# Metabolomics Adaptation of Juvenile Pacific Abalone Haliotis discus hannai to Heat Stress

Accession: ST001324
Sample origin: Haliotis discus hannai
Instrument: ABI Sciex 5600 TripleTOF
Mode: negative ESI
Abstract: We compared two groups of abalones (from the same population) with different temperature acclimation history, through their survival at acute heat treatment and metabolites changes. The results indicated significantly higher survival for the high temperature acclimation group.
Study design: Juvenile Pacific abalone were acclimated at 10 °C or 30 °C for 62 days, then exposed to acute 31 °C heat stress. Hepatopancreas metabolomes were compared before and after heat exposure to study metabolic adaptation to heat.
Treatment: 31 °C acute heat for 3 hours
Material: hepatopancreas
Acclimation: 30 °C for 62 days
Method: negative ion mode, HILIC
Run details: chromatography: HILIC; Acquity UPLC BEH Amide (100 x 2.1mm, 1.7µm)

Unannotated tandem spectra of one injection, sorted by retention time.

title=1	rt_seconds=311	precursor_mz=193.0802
m/z       I(rel)
59.0147   100
76.9699   67
71.0188   33
72.9947   33
43.0194   29
79.0401   29
91.0393   29
137.0329  29
148.0233  29
166.0126  29
174.9366  29
//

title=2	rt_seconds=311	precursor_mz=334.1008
m/z       I(rel)
124.0115  100
152.0356  67
290.0931  67
59.0147   33
61.9910   33
72.0087   33
87.0074   33
89.0246   33
154.0278  33
171.0422  33
334.1028  33
41.0083   29
57.9754   29
71.0188   29
79.9573   29
82.0276   29
83.0502   29
88.0039   29
94.0267   29
94.9885   29
106.0574  29
111.0321  29
130.0889  29
134.0455  29
135.0415  29
150.0029  29
156.0242  29
191.0980  29
//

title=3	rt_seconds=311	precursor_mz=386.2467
m/z       I(rel)
41.9987   100
61.9910   100
83.0489   100
101.0243  100
259.1642  100
324.2208  100
341.1936  100
369.1989  100
59.0169   50
87.0127   50
214.0772  50
284.2017  50
306.2234  50
308.1890  50
326.2178  50
327.1881  50
368.2301  50
70.0157   43
73.0259   43
90.0285   43
99.0467   43
100.0394  43
114.0195  43
122.9730  43
129.0364  43
140.0300  43
141.0996  43
142.0561  43
//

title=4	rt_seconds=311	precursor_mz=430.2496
m/z       I(rel)
352.2410  100
114.0210  67
370.2500  67
386.1991  67
61.9910   33
181.0994  33
243.1687  33
257.1795  33
327.1907  33
334.2364  33
354.1955  33
72.9899   29
78.9539   29
83.0259   29
113.0327  29
124.0131  29
125.0811  29
137.0263  29
141.0128  29
145.0633  29
156.0330  29
165.0598  29
170.0402  29
173.1031  29
177.0656  29
182.0633  29
185.0487  29
193.0652  29
//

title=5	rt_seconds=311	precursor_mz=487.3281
m/z       I(rel)
106.9842  100
113.0327  100
123.9990  100
154.0417  100
179.0590  100
200.0573  100
286.1168  100
400.1309  100
443.2094  100
451.3528  100
457.2235  100
41.9969   86
60.9926   86
61.9888   86
78.9164   86
96.0172   86
101.0342  86
119.9791  86
128.0343  86
129.0763  86
132.0873  86
276.1082  86
327.1195  86
328.1853  86
330.0898  86
336.9498  86
341.0742  86
357.2116  86
//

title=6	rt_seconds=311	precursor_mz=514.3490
m/z       I(rel)
61.9876   100
452.3206  4
45.9947   1
//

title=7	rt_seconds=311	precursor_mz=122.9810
m/z       I(rel)
79.9585   100
41.9996   5
59.0136   5
61.0167   5
64.9770   5
//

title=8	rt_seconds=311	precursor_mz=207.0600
m/z       I(rel)
59.0147   100
45.0004   50
71.0176   50
85.0342   50
113.0193  50
145.0006  50
157.0757  50
55.0180   43
57.0312   43
61.9888   43
65.9936   43
70.0051   43
72.9959   43
81.0365   43
92.9953   43
97.0416   43
103.9578  43
143.0477  43
146.9958  43
149.0115  43
192.1212  43
//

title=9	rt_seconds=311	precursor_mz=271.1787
m/z       I(rel)
83.0515   100
69.0338   50
111.0380  50
112.0413  50
125.0183  50
130.0921  50
144.1001  50
159.0031  50
55.0191   43
58.0300   43
61.9932   43
72.9911   43
78.9564   43
80.0189   43
81.0340   43
96.9600   43
99.0789   43
100.0816  43
105.0165  43
107.0613  43
122.0615  43
123.9990  43
131.0878  43
131.9258  43
139.0439  43
141.0813  43
142.9889  43
156.0716  43
//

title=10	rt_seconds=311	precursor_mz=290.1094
m/z       I(rel)
61.9910   100
128.0661  50
144.0815  50
79.9573   43
85.0238   43
85.9971   43
87.0533   43
91.0474   43
98.0562   43
100.9339  43
107.0598  43
111.0099  43
113.0327  43
124.0021  43
126.0322  43
127.0582  43
146.0228  43
148.0335  43
164.0323  43
176.0051  43
182.0425  43
208.0484  43
//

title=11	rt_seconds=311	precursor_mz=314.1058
m/z       I(rel)
80.9644   100
79.9585   67
232.1188  67
61.9888   33
84.0547   33
85.0277   33
91.0192   33
224.1824  33
71.0140   29
74.9892   29
78.9189   29
82.0708   29
89.0259   29
98.0242   29
102.0510  29
107.0206  29
109.9449  29
114.0270  29
117.0556  29
122.0320  29
126.0212  29
135.0300  29
140.0283  29
141.0712  29
143.1183  29
175.0202  29
179.0345  29
182.0008  29
//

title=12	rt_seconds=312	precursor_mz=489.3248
m/z       I(rel)
61.9910   100
181.0200  100
331.0556  100
342.1157  100
59.0136   86
79.9560   86
80.9215   86
124.0162  86
154.0644  86
155.0778  86
199.0448  86
200.0513  86
201.0902  86
229.0842  86
231.0751  86
231.9732  86
233.0746  86
244.0614  86
254.1572  86
309.1692  86
314.1259  86
315.1753  86
328.8858  86
329.1229  86
334.1465  86
343.1797  86
349.1882  86
355.1085  86
//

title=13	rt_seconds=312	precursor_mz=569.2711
m/z       I(rel)
143.0326  100
61.9910   33
116.9294  33
123.9990  33
161.0385  33
357.0045  33
526.3273  33
73.0295   29
86.9996   29
99.0425   29
99.9200   29
113.0163  29
114.0255  29
123.0588  29
149.0887  29
155.0533  29
158.9996  29
165.9366  29
186.0652  29
198.0270  29
201.0463  29
202.0938  29
214.9355  29
229.0480  29
232.0824  29
236.1355  29
273.1482  29
277.1202  29
//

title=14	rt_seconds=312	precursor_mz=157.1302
m/z       I(rel)
59.0147   100
85.0290   1
59.9729   1
68.0286   1
78.9602   1
79.9573   1
81.9500   1
110.9996  1
//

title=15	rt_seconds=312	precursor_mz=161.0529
m/z       I(rel)
60.9926   100
72.9695   14
59.0147   11
101.0611  4
63.9065   2
96.9614   2
115.0346  2
116.9234  2
//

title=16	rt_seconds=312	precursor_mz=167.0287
m/z       I(rel)
41.9978   100
96.0186   60
69.0116   40
124.0225  40
74.9929   20
148.9755  20
59.0115   17
65.9994   17
76.9699   17
79.0276   17
92.0262   17
93.0225   17
95.0283   17
96.9614   17
111.0322  17
120.9463  17
121.0637  17
130.9656  17
139.0191  17
150.0271  17
165.0834  17
//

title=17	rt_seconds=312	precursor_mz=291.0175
m/z       I(rel)
41.9969   100
79.9560   67
130.0505  67
59.0147   33
75.0135   33
80.9657   33
85.0290   33
87.0127   33
94.9790   33
127.0282  33
167.0591  33
61.9899   29
65.0178   29
93.9764   29
96.9572   29
98.0243   29
104.0338  29
107.0366  29
110.0349  29
122.0367  29
125.0419  29
128.0327  29
134.0602  29
135.0366  29
149.9823  29
151.0323  29
154.0244  29
164.0270  29
//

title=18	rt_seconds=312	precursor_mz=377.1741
m/z       I(rel)
87.0075   100
170.0458  33
98.0618   23
144.0664  17
100.0423  10
353.2098  7
370.2259  7
59.0115   5
71.0472   5
61.9888   2
96.0434   2
124.0085  2
126.0607  2
156.9895  2
188.0835  2
243.1578  2
58.0278   2
79.9598   2
82.0276   2
103.0828  2
104.0510  2
112.0756  2
114.0180  2
117.0404  2
119.9715  2
127.0266  2
131.0428  2
140.0300  2
//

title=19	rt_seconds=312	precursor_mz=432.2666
m/z       I(rel)
61.9877   100
59.0126   6
124.0085  4
128.0327  4
45.9966   2
98.0632   2
144.0749  2
154.0575  2
170.0439  2
229.0843  2
352.2649  2
358.1686  2
385.9010  2
75.0087   2
76.8959   2
78.9140   2
87.0088   2
110.9981  2
114.0510  2
121.0081  2
127.0377  2
130.0441  2
139.0108  2
141.0246  2
234.9967  2
239.1446  2
263.0998  2
270.1489  2
//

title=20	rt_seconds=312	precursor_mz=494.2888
m/z       I(rel)
124.0053  100
61.9910   8
79.9573   8
122.9700  8
154.0122  4
258.1563  4
451.3202  4
476.1544  4
71.0129   3
78.9202   3
83.0464   3
87.0114   3
121.0004  3
126.9015  3
130.0826  3
155.0621  3
172.0491  3
187.9832  3
201.0225  3
201.9681  3
210.0988  3
219.0987  3
236.8639  3
241.0957  3
248.0669  3
254.8658  3
258.0525  3
288.1720  3
//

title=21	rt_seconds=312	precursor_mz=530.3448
m/z       I(rel)
61.9888   100
124.0053  25
154.0401  25
160.0611  25
486.2439  25
80.9190   21
114.0540  21
116.9583  21
131.0396  21
137.0396  21
166.0544  21
171.0037  21
181.0598  21
194.0976  21
200.0394  21
223.1066  21
225.0482  21
229.0779  21
235.0657  21
236.0794  21
236.8574  21
275.1097  21
304.0756  21
352.1647  21
353.0725  21
356.1289  21
362.0755  21
372.2837  21
//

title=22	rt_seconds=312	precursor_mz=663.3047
m/z       I(rel)
61.9910   100
326.1367  100
459.1097  100
645.2481  100
86.0232   86
88.0224   86
101.0300  86
116.9598  86
124.0413  86
125.0010  86
127.0408  86
136.0067  86
140.0367  86
141.0096  86
179.0497  86
183.0907  86
204.9105  86
411.2320  86
416.9226  86
418.9797  86
447.1383  86
459.7995  86
466.9568  86
470.2849  86
477.1761  86
490.2123  86
498.0970  86
505.3020  86
//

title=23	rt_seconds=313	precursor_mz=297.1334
m/z       I(rel)
59.0147   100
61.9877   50
103.0386  50
151.0547  50
281.0102  50
60.9904   43
72.0171   43
73.0283   43
75.0062   43
79.9611   43
80.9139   43
84.0406   43
89.0233   43
95.0516   43
97.0652   43
100.9735  43
114.0255  43
122.9715  43
124.0038  43
125.0749  43
127.0519  43
128.0359  43
130.0794  43
131.0396  43
139.0473  43
140.0517  43
153.0753  43
155.1059  43
//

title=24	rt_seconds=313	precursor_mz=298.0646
m/z       I(rel)
124.0069  100
59.0147   50
109.0406  50
152.0356  50
153.0353  50
61.9910   43
74.0224   43
75.0087   43
81.0454   43
100.0395  43
114.0525  43
122.9746  43
126.0339  43
129.0365  43
135.0383  43
144.0310  43
146.0025  43
151.0478  43
154.0191  43
162.0281  43
167.1409  43
168.0687  43
172.0233  43
179.0233  43
198.8962  43
211.1267  43
212.0220  43
221.1044  43
//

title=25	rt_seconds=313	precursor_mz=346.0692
m/z       I(rel)
57.9754   100
61.9877   100
87.0088   100
139.0357  100
209.0348  100
58.9975   50
72.0099   50
92.0438   50
97.9937   50
110.0305  50
111.0085  50
150.0254  50
165.0166  50
168.0542  50
200.0454  50
226.0253  50
46.9989   43
66.0336   43
68.9976   43
72.9959   43
94.9776   43
99.0608   43
105.9779  43
113.0193  43
120.0023  43
122.0771  43
122.9824  43
124.0413  43
//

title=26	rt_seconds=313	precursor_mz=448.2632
m/z       I(rel)
61.9899   100
130.0441  33
155.0481  33
174.0400  33
194.0957  33
287.1067  33
74.0200   29
87.0088   29
98.0646   29
112.0399  29
113.0178  29
122.9746  29
144.0749  29
145.0701  29
152.0374  29
163.0619  29
167.0519  29
170.0934  29
173.0293  29
192.0687  29
201.0205  29
204.0504  29
214.1822  29
281.1469  29
303.1598  29
312.0472  29
324.1020  29
328.1167  29
//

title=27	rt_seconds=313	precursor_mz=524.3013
m/z       I(rel)
154.0191  100
124.0069  40
215.0654  40
506.2375  40
96.0227   17
139.0175  17
146.0399  17
155.0481  17
156.0998  17
156.9842  17
170.0091  17
183.0736  17
186.1170  17
200.1031  17
203.9922  17
206.0487  17
209.0694  17
224.0037  17
226.0929  17
242.0415  17
243.1841  17
257.1435  17
260.0587  17
273.1181  17
286.2001  17
301.1299  17
303.9629  17
326.1900  17
//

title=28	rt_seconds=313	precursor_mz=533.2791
m/z       I(rel)
80.9164   100
124.0085  45
142.0494  30
489.1953  30
61.9855   15
125.0120  15
154.0104  15
163.0583  15
229.0843  15
470.3093  15
473.1234  15
59.0126   13
110.0246  13
139.0274  13
141.0179  13
155.0236  13
160.9512  13
165.0418  13
177.0339  13
180.0779  13
193.0457  13
201.0444  13
217.0981  13
222.0122  13
233.2486  13
236.0405  13
241.1154  13
244.0834  13
//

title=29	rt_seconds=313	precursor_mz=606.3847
m/z       I(rel)
154.0174  100
481.1690  26
124.0053  13
80.9164   6
94.9845   6
122.9746  6
165.0454  6
198.0588  6
207.0524  6
236.0686  6
61.9899   5
79.9573   5
113.0313  5
125.0136  5
135.9691  5
139.0158  5
143.9990  5
152.0374  5
156.1121  5
156.9877  5
166.0453  5
171.0717  5
218.0640  5
219.0238  5
229.0928  5
238.0246  5
241.0630  5
273.1460  5
//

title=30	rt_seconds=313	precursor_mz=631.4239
m/z       I(rel)
179.0534  100
124.0038  29
154.0174  29
141.0112  15
481.1751  15
75.0050   13
114.0210  13
124.9775  13
139.0158  13
143.0377  13
145.0430  13
153.0406  13
155.0411  13
161.0422  13
163.0206  13
175.0705  13
195.0797  13
214.0835  13
216.9987  13
229.0843  13
292.1625  13
297.1850  13
315.0133  13
330.1691  13
334.9589  13
336.8777  13
357.2463  13
368.1332  13
//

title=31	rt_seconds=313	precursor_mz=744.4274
m/z       I(rel)
124.0053  100
179.0591  100
670.3179  100
700.3657  100
705.8321  100
714.3777  100
103.0030  86
141.0146  86
154.0139  86
161.0475  86
180.0609  86
186.0883  86
230.1171  86
239.1098  86
242.1180  86
258.0480  86
292.1721  86
311.0923  86
324.0894  86
335.1235  86
336.0528  86
339.1461  86
352.0882  86
370.9346  86
376.9130  86
476.9857  86
504.8093  86
537.2192  86
//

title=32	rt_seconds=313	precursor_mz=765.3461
m/z       I(rel)
124.0053  100
141.0112  100
744.4048  100
311.1666  50
313.1678  50
357.2490  50
721.3207  50
729.2722  50
733.3576  50
113.0716  43
130.0153  43
161.0458  43
172.0362  43
239.9842  43
408.9042  43
427.9356  43
439.3071  43
465.1880  43
465.9218  43
505.7886  43
508.9920  43
530.3038  43
540.2461  43
560.2781  43
575.4378  43
599.1843  43
642.9513  43
661.9468  43
//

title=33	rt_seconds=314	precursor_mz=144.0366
m/z       I(rel)
42.0005   100
99.9256   100
43.0212   67
88.0434   67
61.9910   33
81.0327   33
82.0263   33
44.0159   29
45.9937   29
59.0147   29
60.0164   29
68.9940   29
70.0286   29
80.0566   29
83.0489   29
98.0604   29
//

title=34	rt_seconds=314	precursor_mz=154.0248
m/z       I(rel)
79.9573   100
94.9844   18
85.0056   12
42.0005   6
66.0347   6
112.0086  6
136.0034  6
46.9912   5
96.9696   5
108.0114  5
138.0448  5
151.9991  5
//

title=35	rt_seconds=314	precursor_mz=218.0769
m/z       I(rel)
75.0074   100
59.0125   67
43.0037   33
60.0175   33
98.9754   33
110.0260  33
116.9263  33
158.1236  33
41.9996   29
44.0150   29
62.9685   29
71.0531   29
72.9935   29
79.9560   29
83.9349   29
107.0249  29
111.0321  29
112.0517  29
134.9141  29
142.9922  29
143.9803  29
159.0882  29
162.0548  29
174.0344  29
174.9979  29
//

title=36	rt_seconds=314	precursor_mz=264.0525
m/z       I(rel)
79.9560   100
100.0436  100
139.0091  100
178.0450  100
54.0343   86
61.0474   86
61.9910   86
79.0263   86
80.9619   86
110.0584  86
123.9990  86
131.0652  86
179.0665  86
180.0231  86
193.0690  86
200.9965  86
225.1429  86
239.7468  86
//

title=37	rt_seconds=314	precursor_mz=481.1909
m/z       I(rel)
113.0252  100
207.0523  44
229.0799  24
85.0290   12
175.0258  11
145.0514  8
103.0043  5
104.0366  3
95.0132   2
130.0520  2
110.0230  2
59.0125   2
146.0466  1
75.0086   1
189.0385  1
190.0756  1
//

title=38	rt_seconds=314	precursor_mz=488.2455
m/z       I(rel)
481.1625  100
113.0237  44
207.0523  23
200.0493  18
229.0778  18
85.0264   14
104.0352  14
175.0258  14
124.0053  9
130.0504  9
134.0471  9
154.0470  9
59.0125   5
95.0132   5
103.0057  5
110.0304  5
141.0145  5
145.0446  5
146.0347  5
153.0370  5
189.0443  5
190.0737  5
199.0408  5
201.0483  5
289.1675  5
322.9972  5
327.1296  5
340.0731  5
//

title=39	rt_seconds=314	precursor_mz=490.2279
m/z       I(rel)
174.0770  100
100.0436  65
283.1366  44
126.0606  22
142.0527  22
132.0598  11
144.0680  11
154.0452  11
200.0453  11
229.0820  11
265.1277  11
266.0713  11
460.2122  11
488.3003  11
73.0343   9
78.9164   9
80.9164   9
104.0338  9
108.0435  9
110.0157  9
114.0179  9
251.0972  9
253.0897  9
256.0831  9
257.1591  9
273.0158  9
275.1212  9
282.1160  9
//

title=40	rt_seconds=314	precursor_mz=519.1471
m/z       I(rel)
61.9876   100
229.0863  100
262.9561  100
141.0212  50
149.0440  50
174.9960  50
199.0745  50
207.0422  50
241.0192  50
245.1119  50
322.9947  50
276.0124  43
278.9174  43
283.1248  43
286.1072  43
289.1317  43
305.0073  43
316.1990  43
320.8238  43
327.0330  43
334.8995  43
338.1581  43
339.2133  43
374.0752  43
376.8009  43
385.1779  43
388.1706  43
394.7993  43
//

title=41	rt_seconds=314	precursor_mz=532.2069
m/z       I(rel)
124.0068  100
61.9898   21
78.9214   21
469.2916  21
200.0473  10
394.1518  10
488.3096  10
63.9873   9
74.0333   9
79.9547   9
83.0118   9
96.9586   9
121.0637  9
126.0196  9
127.0360  9
128.0326  9
141.0178  9
145.0632  9
156.9894  9
175.0685  9
186.1246  9
211.1408  9
214.0854  9
229.0778  9
360.0778  9
364.2257  9
387.2188  9
389.9779  9
//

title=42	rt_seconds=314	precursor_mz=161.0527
m/z       I(rel)
60.9948   100
72.9706   28
59.0147   13
65.9982   4
101.0596  4
99.0034   4
105.0540  4
//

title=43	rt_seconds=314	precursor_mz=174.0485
m/z       I(rel)
41.9987   100
59.0147   33
61.9876   33
86.0206   33
102.0226  33
50.0021   29
57.0323   29
58.0289   29
69.0174   29
72.9947   29
75.0403   29
78.9614   29
82.0326   29
84.0496   29
85.0160   29
97.0139   29
112.0413  29
116.0224  29
126.9758  29
128.0358  29
137.9309  29
//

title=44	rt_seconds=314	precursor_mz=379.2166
m/z       I(rel)
167.0772  100
72.9947   33
87.0087   33
115.0014  33
124.0115  33
139.0522  33
165.0580  33
170.0347  33
211.1020  33
243.9669  33
41.9996   29
59.0147   29
61.9921   29
76.0124   29
93.0373   29
96.9600   29
98.0228   29
99.0467   29
109.0230  29
114.0585  29
122.9746  29
125.0057  29
131.0347  29
134.0422  29
144.0663  29
194.0877  29
198.8902  29
205.0653  29
//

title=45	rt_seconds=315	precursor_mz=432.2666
m/z       I(rel)
61.9865   100
74.9879   4
45.9947   2
59.0136   2
124.0084  2
155.0358  2
175.0667  2
344.1566  2
352.2331  2
370.8748  2
80.9189   2
100.0422  2
101.0271  2
143.0376  2
145.0565  2
152.0338  2
154.0225  2
158.0494  2
169.0922  2
174.0381  2
177.1049  2
180.0759  2
182.0140  2
187.1344  2
191.1213  2
255.1080  2
257.0420  2
268.2097  2
//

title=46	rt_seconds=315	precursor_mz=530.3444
m/z       I(rel)
125.0340  100
61.9876   50
404.0704  30
78.9601   10
123.9990  10
154.0557  10
179.0590  10
200.0473  10
306.0537  10
426.1435  10
468.3393  10
512.2626  10
59.0201   9
79.9573   9
96.9683   9
110.0393  9
127.0344  9
127.8546  9
142.0477  9
144.0292  9
160.0681  9
163.0636  9
166.0651  9
177.1236  9
199.0368  9
211.1102  9
221.1147  9
334.1387  9
//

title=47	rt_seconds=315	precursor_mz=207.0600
m/z       I(rel)
59.0147   100
71.0152   100
61.9898   50
72.9886   50
99.0439   50
115.0029  50
58.0085   43
74.9940   43
83.0476   43
84.0212   43
87.0127   43
89.0312   43
110.0614  43
127.0376  43
129.0204  43
136.0607  43
143.0577  43
171.0550  43
//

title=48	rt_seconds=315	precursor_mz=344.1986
m/z       I(rel)
228.1747  100
284.2680  100
78.9539   50
124.0115  50
127.0392  50
211.1367  50
224.0330  50
229.1543  50
309.1494  50
41.9996   43
59.0201   43
60.0186   43
61.9876   43
71.0093   43
72.9958   43
85.9984   43
87.0100   43
92.0275   43
96.9696   43
98.0186   43
100.0113  43
122.9777  43
126.0054  43
186.1169  43
195.8321  43
197.1598  43
198.1259  43
203.9821  43
//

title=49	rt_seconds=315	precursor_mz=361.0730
m/z       I(rel)
135.0333  100
59.0158   50
61.9887   50
141.0178  50
236.8551  50
78.9576   25
110.9906  25
262.9925  25
344.0809  25
60.9904   21
72.9910   21
74.0345   21
86.0219   21
88.0329   21
92.0248   21
100.0394  21
122.0708  21
124.0037  21
125.0167  21
130.9398  21
154.0225  21
154.9150  21
156.9946  21
161.0439  21
165.0417  21
170.0475  21
175.0704  21
179.0552  21
//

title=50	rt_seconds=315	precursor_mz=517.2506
m/z       I(rel)
61.9910   100
141.0712  100
517.2459  100
63.9918   50
124.0021  50
146.0500  50
167.0045  50
185.0448  50
223.0497  50
224.0646  50
298.1473  50
331.1604  50
454.2953  50
455.1733  50
455.3382  50
457.2354  50
487.2109  50
499.2107  50
72.9910   43
218.1386  43
220.0794  43
343.2082  43
348.1411  43
355.1588  43
355.9643  43
356.0942  43
357.2248  43
359.0226  43
//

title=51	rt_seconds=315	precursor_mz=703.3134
m/z       I(rel)
61.9910   100
319.1169  33
71.0164   29
78.9601   29
111.0203  29
124.0146  29
161.0474  29
184.0807  29
185.0506  29
186.0690  29
219.0507  29
237.0930  29
277.0078  29
303.1302  29
307.0502  29
308.9937  29
310.0742  29
325.1399  29
341.0975  29
368.1195  29
377.0027  29
409.9361  29
412.1527  29
414.9849  29
438.9770  29
445.9828  29
463.1380  29
478.8472  29
//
